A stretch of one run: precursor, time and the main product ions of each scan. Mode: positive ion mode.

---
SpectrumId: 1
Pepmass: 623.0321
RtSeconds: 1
data:
  186.968: 99
  200.930: 102
  270.987: 110
  288.993: 102
  289.946: 114
  290.931: 100
  313.005: 127
  349.969: 110
  354.941: 148
  391.962: 145
  413.967: 110
  415.988: 173
  440.832: 106
  455.981: 130
  475.992: 169
  477.656: 129
  477.992: 282
  478.983: 94
  497.242: 118
  540.005: 658
  558.012: 234
  623.034: 1000

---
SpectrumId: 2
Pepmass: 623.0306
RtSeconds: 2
data:
  120.006: 141
  227.990: 121
  311.947: 121
  331.958: 127
  375.962: 152
  393.967: 282
  394.738: 123
  413.985: 152
  415.973: 125
  416.958: 121
  455.995: 141
  456.992: 134
  475.213: 148
  475.994: 323
  477.989: 202
  478.981: 196
  540.005: 1000
  540.098: 154
  541.006: 193
  557.492: 125
  558.025: 363
  623.032: 661

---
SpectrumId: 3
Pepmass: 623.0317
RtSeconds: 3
data:
  267.942: 92
  292.932: 104
  311.947: 143
  331.950: 116
  333.957: 84
  351.962: 73
  393.971: 144
  395.961: 94
  413.980: 200
  414.978: 133
  415.971: 122
  438.868: 101
  455.984: 176
  475.995: 95
  477.992: 139
  493.994: 81
  540.002: 505
  541.098: 115
  558.015: 256
  602.023: 112
  608.030: 90
  623.029: 1000

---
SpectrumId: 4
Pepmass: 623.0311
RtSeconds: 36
data:
  150.920: 167
  290.854: 179
  311.947: 246
  331.950: 205
  370.949: 152
  393.968: 439
  395.966: 135
  413.793: 191
  413.977: 343
  415.974: 415
  417.014: 157
  455.984: 200
  457.012: 155
  457.975: 126
  475.996: 357
  477.994: 188
  540.006: 1000
  541.010: 316
  558.014: 242
  559.012: 290
  560.015: 261
  623.031: 990

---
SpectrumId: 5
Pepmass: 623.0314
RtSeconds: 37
data:
  105.980: 106
  125.989: 91
  164.959: 109
  189.970: 106
  252.918: 104
  252.946: 116
  282.908: 117
  295.049: 111
  310.994: 77
  351.959: 320
  352.030: 122
  413.979: 225
  415.970: 153
  455.986: 295
  456.986: 77
  475.998: 129
  477.992: 124
  478.989: 134
  496.905: 106
  540.008: 969
  558.014: 277
  623.034: 1000

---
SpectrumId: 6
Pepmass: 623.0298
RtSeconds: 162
data:
  123.993: 142
  126.013: 202
  188.006: 173
  250.861: 154
  258.024: 147
  269.940: 140
  312.007: 142
  331.952: 328
  351.136: 145
  385.168: 180
  393.972: 242
  455.989: 147
  457.989: 169
  475.994: 237
  476.987: 195
  477.991: 233
  479.121: 164
  493.980: 140
  540.006: 888
  558.015: 475
  558.107: 173
  623.030: 1000

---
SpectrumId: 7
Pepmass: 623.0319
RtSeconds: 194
data:
  131.957: 149
  183.953: 159
  204.977: 225
  267.103: 177
  269.947: 166
  287.946: 232
  327.964: 166
  351.962: 313
  353.931: 168
  353.969: 152
  354.029: 154
  393.970: 292
  413.984: 209
  415.966: 221
  455.984: 356
  475.990: 170
  476.995: 156
  477.989: 444
  540.006: 804
  558.009: 179
  602.038: 170
  623.034: 1000

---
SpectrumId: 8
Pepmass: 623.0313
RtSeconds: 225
data:
  103.007: 135
  136.071: 142
  139.079: 149
  145.997: 144
  168.006: 171
  190.094: 155
  286.144: 135
  286.935: 164
  309.954: 237
  333.949: 162
  351.960: 257
  353.951: 140
  393.970: 360
  405.223: 151
  415.971: 196
  443.014: 151
  477.989: 397
  529.930: 137
  537.742: 155
  540.004: 1000
  558.016: 221
  623.029: 721

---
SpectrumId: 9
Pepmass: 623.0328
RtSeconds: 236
data:
  84.081: 146
  116.075: 170
  186.964: 146
  188.112: 150
  190.097: 153
  269.941: 158
  270.984: 155
  284.124: 170
  289.945: 316
  301.970: 165
  331.952: 197
  383.002: 153
  393.975: 216
  415.973: 146
  432.194: 158
  455.978: 197
  477.987: 478
  478.182: 172
  540.003: 1000
  558.021: 284
  585.269: 146
  623.032: 646

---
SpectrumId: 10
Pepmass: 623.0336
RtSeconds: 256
data:
  129.102: 175
  188.000: 173
  229.962: 157
  245.933: 160
  310.991: 162
  311.950: 170
  331.960: 240
  336.942: 178
  352.005: 168
  353.954: 162
  393.964: 487
  415.972: 204
  446.892: 214
  455.983: 271
  457.994: 165
  462.238: 162
  477.990: 807
  494.997: 175
  540.005: 944
  558.015: 585
  559.019: 162
  623.032: 1000

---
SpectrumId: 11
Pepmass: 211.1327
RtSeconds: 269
data:
  117.078: 144
  128.047: 95
  129.071: 114
  130.069: 128
  131.075: 107
  140.054: 97
  150.064: 91
  154.065: 125
  156.080: 95
  158.063: 218
  159.064: 137
  167.072: 132
  168.084: 151
  171.055: 155
  172.073: 271
  176.144: 109
  180.059: 97
  183.067: 162
  184.075: 1000
  184.107: 193
  185.079: 128

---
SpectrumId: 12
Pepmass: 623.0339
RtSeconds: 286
data:
  255.044: 206
  265.942: 210
  269.024: 221
  289.948: 338
  290.931: 210
  290.990: 202
  309.943: 228
  393.661: 206
  393.975: 662
  394.952: 232
  418.656: 239
  433.870: 210
  454.904: 199
  455.803: 302
  455.988: 309
  457.979: 287
  475.989: 342
  477.988: 842
  503.740: 213
  540.006: 802
  558.015: 574
  623.032: 1000

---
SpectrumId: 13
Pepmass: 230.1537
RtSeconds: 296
data:
  84.958: 130
  92.923: 105
  120.885: 103
  129.070: 111
  130.066: 124
  131.075: 135
  133.081: 122
  158.066: 92
  159.041: 126
  159.070: 1000
  160.076: 187
  168.077: 103
  172.078: 385
  173.086: 92
  177.042: 116
  184.075: 580
  185.076: 191
  185.106: 126
  186.090: 107
  198.097: 94
  200.094: 130
  230.153: 510

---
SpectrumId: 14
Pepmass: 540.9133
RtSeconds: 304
data:
  153.003: 206
  200.958: 144
  202.955: 80
  210.069: 587
  211.072: 148
  226.062: 76
  274.029: 124
  352.947: 628
  353.948: 121
  354.946: 799
  355.948: 134
  379.033: 1000
  379.093: 78
  380.034: 282
  381.031: 751
  382.036: 265
  383.046: 73
  442.947: 118
  444.921: 145
  459.940: 86
  538.918: 306
  540.915: 327

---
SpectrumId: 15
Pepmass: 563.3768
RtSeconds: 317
data:
  131.005: 114
  164.931: 88
  170.865: 104
  202.107: 141
  204.045: 141
  213.944: 141
  217.131: 130
  223.017: 104
  259.076: 86
  273.066: 79
  277.111: 139
  293.011: 100
  306.101: 106
  308.764: 108
  323.162: 90
  343.988: 161
  344.836: 90
  352.889: 100
  382.975: 100
  400.116: 81
  413.038: 90
  563.377: 1000

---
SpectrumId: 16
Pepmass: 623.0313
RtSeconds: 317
data:
  165.939: 197
  226.974: 167
  232.927: 197
  309.949: 287
  320.213: 182
  351.990: 179
  352.956: 218
  379.203: 194
  411.976: 200
  413.981: 269
  414.012: 164
  437.196: 227
  442.821: 173
  455.992: 236
  456.053: 197
  475.996: 260
  477.988: 308
  479.004: 164
  540.011: 1000
  541.006: 182
  558.013: 645
  623.029: 950

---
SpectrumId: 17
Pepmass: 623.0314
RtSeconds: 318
data:
  118.019: 257
  164.926: 253
  204.982: 257
  239.771: 269
  265.274: 294
  274.931: 257
  289.938: 555
  311.943: 269
  365.680: 326
  367.984: 286
  371.983: 294
  415.972: 473
  422.921: 290
  455.987: 416
  457.983: 269
  458.791: 253
  475.991: 363
  477.995: 1000
  540.006: 783
  558.018: 730
  579.081: 257
  623.030: 587

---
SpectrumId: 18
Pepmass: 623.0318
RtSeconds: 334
data:
  156.948: 240
  161.015: 166
  202.081: 171
  226.147: 191
  227.993: 166
  269.996: 191
  274.936: 185
  329.947: 171
  333.005: 193
  353.962: 171
  375.954: 168
  393.972: 348
  394.971: 180
  415.973: 279
  455.988: 199
  475.987: 326
  477.243: 191
  502.597: 168
  540.008: 713
  558.022: 296
  621.416: 862
  623.029: 1000

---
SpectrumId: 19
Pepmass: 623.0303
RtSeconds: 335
data:
  125.989: 96
  206.968: 88
  247.972: 115
  271.930: 88
  290.923: 99
  291.953: 88
  331.951: 176
  351.963: 113
  393.970: 90
  400.266: 87
  404.273: 119
  413.966: 128
  420.218: 90
  433.980: 82
  458.990: 87
  475.993: 145
  477.988: 230
  540.008: 418
  558.000: 127
  610.595: 88
  621.413: 1000
  623.028: 354

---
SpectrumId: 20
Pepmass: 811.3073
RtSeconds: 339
data:
  409.165: 154
  425.136: 1000
  426.140: 271
  427.135: 148
  428.140: 65

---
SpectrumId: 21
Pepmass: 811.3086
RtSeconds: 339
data:
  409.156: 128
  410.167: 76
  425.136: 1000
  426.138: 322
  427.138: 118
  428.140: 48

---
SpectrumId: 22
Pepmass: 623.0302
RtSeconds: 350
data:
  129.104: 153
  133.064: 158
  145.996: 183
  188.006: 196
  246.925: 188
  267.936: 147
  331.946: 158
  353.952: 196
  369.977: 150
  373.968: 218
  393.966: 188
  394.007: 169
  409.178: 251
  413.980: 213
  416.953: 164
  455.995: 172
  475.996: 319
  477.992: 390
  540.008: 695
  558.015: 283
  560.014: 150
  623.032: 1000

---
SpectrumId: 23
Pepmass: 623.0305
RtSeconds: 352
data:
  164.987: 240
  247.931: 229
  265.103: 252
  269.928: 256
  331.954: 353
  391.977: 233
  393.981: 376
  413.272: 240
  413.983: 279
  415.970: 233
  416.235: 229
  447.169: 229
  455.510: 233
  455.675: 237
  455.979: 376
  457.985: 314
  475.989: 248
  477.990: 919
  540.009: 1000
  541.007: 283
  558.015: 333
  623.029: 942

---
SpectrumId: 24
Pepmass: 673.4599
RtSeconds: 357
data:
  131.002: 129
  156.960: 129
  216.092: 120
  263.065: 131
  289.003: 120
  291.041: 136
  293.324: 122
  307.062: 120
  318.203: 129
  341.206: 736
  342.212: 179
  343.220: 133
  351.162: 163
  353.199: 126
  357.201: 138
  358.193: 172
  359.174: 117
  359.218: 1000
  360.223: 704
  407.301: 131
  497.149: 124
  635.409: 120

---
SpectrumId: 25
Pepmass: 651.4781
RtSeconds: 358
data:
  204.249: 51
  231.945: 47
  256.156: 49
  258.116: 46
  275.749: 45
  317.210: 47
  319.225: 45
  319.353: 44
  334.305: 44
  335.222: 100
  336.225: 108
  337.235: 1000
  337.302: 49
  338.239: 304
  339.146: 47
  339.244: 81
  341.217: 61
  352.214: 45
  359.209: 45
  423.845: 55
  452.194: 50
  496.090: 43

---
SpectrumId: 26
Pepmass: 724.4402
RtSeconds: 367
data:
  188.961: 43
  311.309: 44
  313.358: 43
  415.319: 41
  433.948: 41
  437.196: 1000
  437.251: 58
  438.198: 338
  439.204: 116
  440.209: 43
  543.135: 45

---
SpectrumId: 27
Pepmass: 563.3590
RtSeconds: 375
data:
  143.948: 97
  164.097: 106
  226.138: 87
  234.881: 127
  272.202: 68
  274.137: 93
  292.166: 559
  293.178: 144
  294.181: 1000
  295.186: 155
  310.176: 114
  311.129: 87
  313.201: 95
  316.128: 64
  340.043: 95
  410.882: 95
  414.003: 74
  422.116: 74
  452.232: 70
  453.149: 108
  489.853: 97
  508.129: 85

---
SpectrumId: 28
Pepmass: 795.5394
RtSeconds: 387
data:
  118.922: 116
  153.033: 95
  176.130: 102
  199.176: 90
  200.896: 137
  224.101: 154
  234.178: 123
  235.180: 147
  240.890: 123
  281.139: 111
  337.190: 154
  425.160: 102
  437.191: 180
  483.097: 109
  535.927: 97
  625.117: 156
  636.084: 90
  682.493: 121
  683.002: 90
  696.308: 95
  738.537: 170
  795.545: 1000

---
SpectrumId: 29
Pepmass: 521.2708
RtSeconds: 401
data:
  90.094: 89
  104.994: 95
  149.020: 161
  177.111: 81
  189.076: 91
  205.079: 177
  206.083: 73
  233.110: 89
  260.161: 95
  286.188: 76
  298.230: 76
  342.091: 78
  351.139: 1000
  352.143: 130
  371.259: 84
  379.172: 483
  380.183: 81
  458.323: 76
  461.289: 86
  463.264: 81
  474.165: 84
  492.995: 92

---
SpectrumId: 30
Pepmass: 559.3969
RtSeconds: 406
data:
  87.054: 78
  107.055: 88
  109.068: 92
  137.028: 70
  147.077: 94
  177.190: 83
  191.024: 88
  205.079: 91
  273.016: 65
  291.193: 1000
  291.245: 104
  292.197: 363
  292.267: 70
  306.957: 69
  344.198: 68
  351.088: 101
  351.135: 69
  353.240: 72
  368.262: 69
  433.029: 79
  452.211: 70
  455.259: 65

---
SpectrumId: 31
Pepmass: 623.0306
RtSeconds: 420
data:
  88.056: 273
  145.021: 458
  194.967: 348
  205.980: 273
  269.177: 255
  281.132: 295
  323.269: 269
  331.949: 383
  345.009: 317
  351.959: 339
  371.964: 273
  393.973: 343
  395.975: 273
  413.976: 401
  455.983: 498
  477.989: 1000
  540.004: 868
  541.005: 339
  558.017: 581
  620.757: 330
  621.417: 485
  623.033: 890

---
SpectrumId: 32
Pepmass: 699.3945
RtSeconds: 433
data:
  114.877: 195
  164.936: 136
  173.105: 149
  184.073: 1000
  203.103: 171
  315.104: 123
  341.309: 96
  343.216: 322
  344.231: 162
  356.217: 131
  362.797: 149
  379.187: 96
  390.209: 105
  397.115: 118
  398.293: 125
  507.051: 98
  525.282: 103
  536.153: 151
  549.258: 98
  550.209: 105
  619.223: 96
  627.347: 136

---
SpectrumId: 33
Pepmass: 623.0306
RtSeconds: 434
data:
  204.971: 187
  225.923: 217
  247.932: 172
  269.942: 235
  271.019: 184
  281.903: 178
  289.948: 331
  321.241: 184
  331.957: 428
  351.257: 211
  394.130: 187
  415.969: 280
  419.319: 190
  435.348: 163
  455.983: 316
  475.993: 331
  477.983: 277
  479.001: 163
  540.006: 575
  558.020: 253
  621.405: 208
  623.032: 1000

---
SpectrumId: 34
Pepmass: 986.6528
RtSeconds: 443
data:
  142.023: 64
  198.051: 70
  261.124: 60
  299.181: 60
  341.305: 572
  341.376: 63
  342.309: 84
  405.741: 74
  421.268: 101
  421.307: 60
  464.309: 392
  465.208: 61
  465.319: 87
  479.351: 57
  482.324: 1000
  482.411: 58
  483.101: 59
  483.325: 367
  483.425: 59
  484.341: 95
  527.311: 61
  647.622: 60

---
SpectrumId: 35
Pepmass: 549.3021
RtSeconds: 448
data:
  87.043: 65
  104.993: 175
  105.067: 62
  149.018: 106
  186.991: 64
  190.970: 74
  195.107: 72
  199.126: 80
  215.101: 117
  215.127: 66
  233.113: 102
  250.182: 77
  257.109: 86
  275.116: 70
  319.223: 101
  376.676: 61
  378.855: 74
  379.010: 85
  379.170: 1000
  380.178: 126
  473.343: 74
  549.299: 75

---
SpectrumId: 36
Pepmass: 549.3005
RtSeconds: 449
data:
  104.991: 112
  149.018: 66
  151.011: 80
  164.931: 81
  215.107: 81
  233.116: 186
  234.117: 83
  251.097: 76
  252.147: 65
  296.300: 68
  319.221: 179
  323.265: 73
  362.158: 70
  371.221: 68
  379.067: 69
  379.125: 81
  379.171: 1000
  380.173: 152
  381.168: 89
  397.178: 83
  397.210: 75
  531.514: 102

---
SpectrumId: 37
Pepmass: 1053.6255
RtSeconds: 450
data:
  260.925: 60
  357.181: 79
  379.166: 127
  445.313: 54
  449.379: 51
  468.348: 59
  485.757: 52
  529.710: 73
  543.288: 58
  546.355: 54
  549.179: 78
  549.302: 1000
  549.394: 71
  549.920: 55
  550.305: 224
  551.308: 69
  552.312: 54
  599.040: 55
  654.144: 54
  691.251: 61
  717.353: 53
  975.078: 54

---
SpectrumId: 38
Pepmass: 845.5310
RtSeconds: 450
data:
  102.118: 123
  111.047: 100
  184.075: 287
  185.071: 119
  259.248: 94
  342.268: 92
  361.152: 117
  379.174: 364
  380.196: 94
  381.176: 209
  413.171: 117
  453.294: 100
  455.281: 121
  543.246: 138
  547.884: 109
  549.302: 1000
  550.306: 182
  552.309: 117
  565.164: 107
  565.283: 92
  661.617: 161
  703.662: 94

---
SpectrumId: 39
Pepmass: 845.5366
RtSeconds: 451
data:
  184.073: 201
  266.240: 121
  291.017: 125
  319.218: 111
  335.979: 135
  341.206: 220
  359.277: 121
  365.038: 135
  379.167: 593
  379.226: 132
  502.455: 156
  543.274: 142
  546.364: 151
  549.211: 125
  549.300: 1000
  549.386: 121
  550.237: 135
  550.306: 397
  551.296: 142
  561.296: 123
  661.605: 225
  662.610: 125

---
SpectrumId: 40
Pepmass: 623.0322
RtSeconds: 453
data:
  83.052: 312
  85.028: 261
  147.111: 249
  171.141: 324
  201.001: 225
  246.925: 237
  247.935: 431
  280.267: 328
  287.029: 249
  289.942: 399
  319.226: 901
  320.233: 364
  331.227: 225
  353.958: 253
  396.953: 225
  403.203: 253
  477.984: 589
  478.082: 253
  540.003: 1000
  588.018: 245
  621.409: 348
  623.028: 968

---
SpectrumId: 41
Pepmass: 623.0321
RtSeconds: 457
data:
  125.993: 138
  133.090: 138
  135.113: 153
  171.140: 138
  214.995: 153
  248.916: 157
  252.280: 183
  291.936: 148
  319.223: 568
  320.232: 235
  323.261: 141
  393.969: 211
  429.198: 164
  439.414: 138
  455.981: 160
  540.005: 889
  541.010: 199
  541.047: 141
  558.016: 148
  619.421: 176
  620.437: 190
  623.028: 1000

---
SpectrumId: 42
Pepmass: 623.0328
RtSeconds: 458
data:
  146.064: 128
  153.126: 124
  207.131: 130
  225.962: 120
  237.928: 124
  247.047: 122
  267.991: 136
  272.140: 122
  289.944: 218
  298.257: 128
  309.001: 120
  319.224: 325
  321.232: 150
  323.272: 140
  325.246: 132
  416.958: 184
  436.269: 124
  475.987: 309
  477.993: 241
  540.003: 477
  540.074: 124
  623.036: 1000

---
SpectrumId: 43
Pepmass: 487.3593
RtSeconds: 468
data:
  105.968: 78
  123.118: 61
  165.125: 66
  184.949: 83
  196.132: 78
  239.165: 64
  255.237: 79
  258.170: 63
  264.275: 106
  301.113: 89
  314.910: 92
  340.362: 73
  344.223: 89
  368.304: 76
  371.266: 84
  377.768: 53
  385.226: 53
  464.561: 84
  465.860: 71
  477.564: 74
  485.310: 56
  487.360: 1000

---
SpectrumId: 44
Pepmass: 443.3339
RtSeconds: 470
data:
  84.081: 106
  124.944: 110
  144.077: 97
  151.116: 103
  154.092: 133
  177.084: 101
  183.100: 128
  190.964: 103
  196.871: 85
  203.177: 101
  209.107: 91
  283.265: 126
  283.300: 124
  288.989: 153
  302.194: 126
  320.847: 103
  340.318: 139
  367.241: 137
  399.219: 91
  441.212: 122
  441.345: 89
  443.334: 1000

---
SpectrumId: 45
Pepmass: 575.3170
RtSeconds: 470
data:
  104.993: 122
  149.019: 41
  149.039: 48
  209.153: 48
  215.103: 45
  231.122: 53
  233.109: 69
  234.120: 50
  241.116: 69
  279.130: 53
  282.879: 40
  317.661: 40
  331.079: 42
  377.378: 46
  379.172: 1000
  380.171: 295
  381.173: 66
  575.317: 138

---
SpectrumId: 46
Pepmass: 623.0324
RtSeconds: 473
data:
  88.038: 267
  137.091: 263
  182.971: 250
  227.262: 341
  233.115: 297
  241.947: 246
  289.939: 328
  292.930: 250
  322.269: 280
  352.946: 306
  411.971: 259
  414.028: 241
  415.966: 427
  455.973: 263
  475.990: 353
  477.939: 284
  477.994: 535
  478.997: 401
  540.006: 849
  558.020: 625
  620.020: 276
  623.031: 1000

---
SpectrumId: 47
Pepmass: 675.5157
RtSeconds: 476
data:
  87.047: 51
  140.070: 43
  184.069: 45
  219.775: 42
  286.016: 40
  317.211: 44
  319.224: 87
  321.240: 1000
  322.139: 52
  322.246: 257
  376.039: 47
  377.269: 364
  378.270: 134
  381.267: 52
  546.397: 52
  579.043: 40

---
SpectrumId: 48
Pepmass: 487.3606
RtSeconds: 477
data:
  140.068: 100
  177.087: 75
  205.122: 79
  209.127: 98
  210.132: 96
  216.098: 111
  316.111: 96
  316.266: 70
  341.195: 60
  377.278: 56
  412.710: 104
  431.326: 77
  443.227: 85
  484.952: 68
  485.311: 66
  487.360: 1000

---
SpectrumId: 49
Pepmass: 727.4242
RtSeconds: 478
data:
  97.030: 100
  153.131: 107
  181.160: 111
  191.066: 87
  239.156: 99
  315.106: 282
  321.235: 94
  333.986: 143
  369.249: 122
  372.977: 87
  377.268: 1000
  435.312: 264
  436.378: 90
  493.265: 87
  531.290: 143
  531.363: 102
  542.485: 163
  543.500: 155
  581.370: 155
  633.441: 87
  667.489: 92
  727.426: 623

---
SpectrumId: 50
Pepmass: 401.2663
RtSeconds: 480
data:
  82.066: 164
  107.088: 153
  119.089: 130
  123.085: 116
  127.071: 110
  145.097: 148
  146.061: 103
  146.109: 130
  159.119: 144
  184.076: 144
  185.133: 126
  187.110: 107
  209.130: 123
  243.036: 144
  251.107: 103
  282.150: 103
  282.805: 107
  296.297: 100
  343.221: 123
  353.229: 112
  399.233: 114
  399.306: 1000

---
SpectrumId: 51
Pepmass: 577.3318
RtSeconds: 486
data:
  104.994: 332
  121.099: 102
  173.029: 109
  233.110: 343
  237.932: 117
  242.284: 89
  251.138: 98
  287.245: 102
  294.097: 102
  303.145: 98
  305.180: 95
  348.244: 98
  379.170: 1000
  380.173: 151
  381.179: 109
  391.384: 106
  407.200: 893
  407.269: 100
  408.204: 224
  425.221: 104
  575.413: 217
  577.325: 200

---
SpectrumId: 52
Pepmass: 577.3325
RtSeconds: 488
data:
  105.100: 48
  145.097: 66
  174.954: 60
  182.074: 53
  205.051: 64
  233.114: 165
  234.119: 58
  251.164: 47
  261.144: 129
  331.187: 49
  347.259: 46
  361.164: 49
  361.221: 51
  371.252: 52
  379.172: 1000
  380.173: 262
  407.199: 538
  408.206: 50
  410.460: 49
  575.199: 52
  575.407: 90
  577.330: 90

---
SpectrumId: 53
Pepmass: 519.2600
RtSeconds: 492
data:
  115.009: 80
  145.018: 69
  163.009: 77
  231.055: 84
  246.080: 77
  251.043: 74
  253.715: 93
  261.121: 63
  264.935: 126
  307.107: 93
  308.122: 75
  313.029: 87
  360.333: 75
  363.173: 66
  364.158: 86
  421.369: 65
  456.267: 74
  476.306: 71
  516.431: 72
  517.285: 75
  517.352: 80
  519.259: 1000

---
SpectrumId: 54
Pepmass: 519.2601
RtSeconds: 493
data:
  109.055: 75
  175.017: 65
  191.104: 95
  235.095: 65
  251.053: 83
  253.051: 97
  267.172: 108
  282.287: 86
  283.186: 66
  286.171: 57
  307.109: 208
  333.318: 66
  337.019: 80
  343.310: 77
  349.306: 69
  363.173: 58
  368.366: 55
  400.179: 117
  447.376: 74
  502.332: 62
  517.358: 54
  519.259: 1000

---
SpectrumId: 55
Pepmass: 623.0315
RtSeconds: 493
data:
  99.999: 261
  125.993: 261
  173.131: 239
  222.881: 246
  281.173: 299
  284.161: 254
  311.249: 227
  331.017: 243
  333.269: 250
  372.970: 227
  391.377: 231
  397.250: 246
  413.969: 345
  415.981: 466
  449.093: 265
  456.962: 250
  475.993: 466
  477.992: 356
  539.505: 243
  540.001: 1000
  541.008: 299
  623.032: 818

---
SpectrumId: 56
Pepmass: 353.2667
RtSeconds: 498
data:
  81.057: 350
  97.067: 320
  107.092: 275
  123.087: 350
  123.971: 225
  125.000: 380
  136.122: 360
  159.068: 555
  166.068: 310
  172.074: 690
  173.086: 275
  174.084: 285
  184.072: 930
  186.093: 1000
  200.111: 230
  212.107: 305
  214.118: 230
  228.135: 225
  264.266: 400
  284.197: 235
  303.187: 255
  329.200: 225

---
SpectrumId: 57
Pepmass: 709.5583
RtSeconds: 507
data:
  353.267: 1000
  354.270: 204
  379.282: 681
  380.284: 203

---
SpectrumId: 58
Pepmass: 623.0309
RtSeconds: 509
data:
  107.020: 250
  117.048: 262
  201.198: 242
  209.079: 234
  212.960: 234
  264.272: 234
  276.324: 306
  292.266: 274
  309.949: 318
  333.953: 230
  379.273: 222
  393.970: 242
  455.990: 480
  475.994: 318
  477.005: 230
  477.984: 347
  540.007: 1000
  541.003: 367
  548.751: 270
  558.020: 395
  620.386: 290
  623.038: 657

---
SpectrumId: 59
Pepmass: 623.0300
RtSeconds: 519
data:
  146.004: 212
  206.894: 216
  246.922: 231
  250.084: 250
  253.161: 216
  265.135: 235
  269.095: 212
  286.178: 212
  288.935: 250
  292.918: 224
  349.964: 212
  352.941: 413
  414.963: 216
  415.964: 242
  469.299: 246
  475.987: 356
  477.990: 371
  540.009: 780
  543.830: 216
  558.013: 341
  620.490: 242
  623.035: 1000

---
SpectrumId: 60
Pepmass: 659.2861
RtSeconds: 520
data:
  108.135: 58
  164.916: 66
  200.142: 63
  251.094: 84
  285.136: 58
  301.151: 97
  308.038: 76
  336.008: 57
  379.260: 81
  380.179: 61
  392.277: 93
  413.805: 64
  434.784: 118
  438.968: 63
  445.233: 85
  495.249: 102
  497.468: 61
  545.263: 103
  550.451: 73
  550.586: 91
  657.529: 67
  659.287: 1000

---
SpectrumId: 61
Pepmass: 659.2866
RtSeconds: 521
data:
  120.082: 108
  125.095: 131
  184.077: 115
  191.184: 108
  202.118: 140
  224.885: 102
  319.225: 88
  351.997: 94
  377.297: 88
  379.273: 125
  495.271: 121
  496.365: 127
  519.258: 108
  521.448: 112
  527.197: 92
  574.741: 98
  583.250: 150
  586.553: 90
  597.081: 121
  645.515: 92
  657.290: 123
  659.288: 1000

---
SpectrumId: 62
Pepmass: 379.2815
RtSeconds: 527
data:
  105.073: 260
  146.057: 184
  159.068: 1000
  172.076: 965
  173.084: 203
  183.070: 188
  184.082: 479
  185.084: 257
  186.089: 996
  198.089: 276
  199.092: 226
  200.112: 276
  201.125: 215
  213.110: 199
  231.857: 218
  256.170: 410
  264.275: 249
  284.199: 341
  285.193: 222
  298.120: 322
  303.796: 218
  326.248: 249

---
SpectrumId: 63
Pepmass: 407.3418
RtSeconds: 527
data:
  82.064: 83
  86.100: 103
  98.112: 95
  107.088: 80
  111.920: 83
  125.002: 92
  144.148: 106
  169.002: 92
  169.036: 81
  184.075: 239
  184.990: 101
  185.010: 92
  195.088: 133
  196.100: 158
  243.920: 89
  264.270: 135
  265.272: 184
  270.970: 89
  323.158: 80
  333.176: 147
  335.291: 89
  407.340: 1000

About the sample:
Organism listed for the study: Homo sapiens
MS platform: maXis
Preparation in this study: Isolates cultured in artificial sputum medium in multiwell plates, extracted and analysed by LC-MS/MS on a maXis qTOF.
Run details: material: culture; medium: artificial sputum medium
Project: CF Strains ASM Media
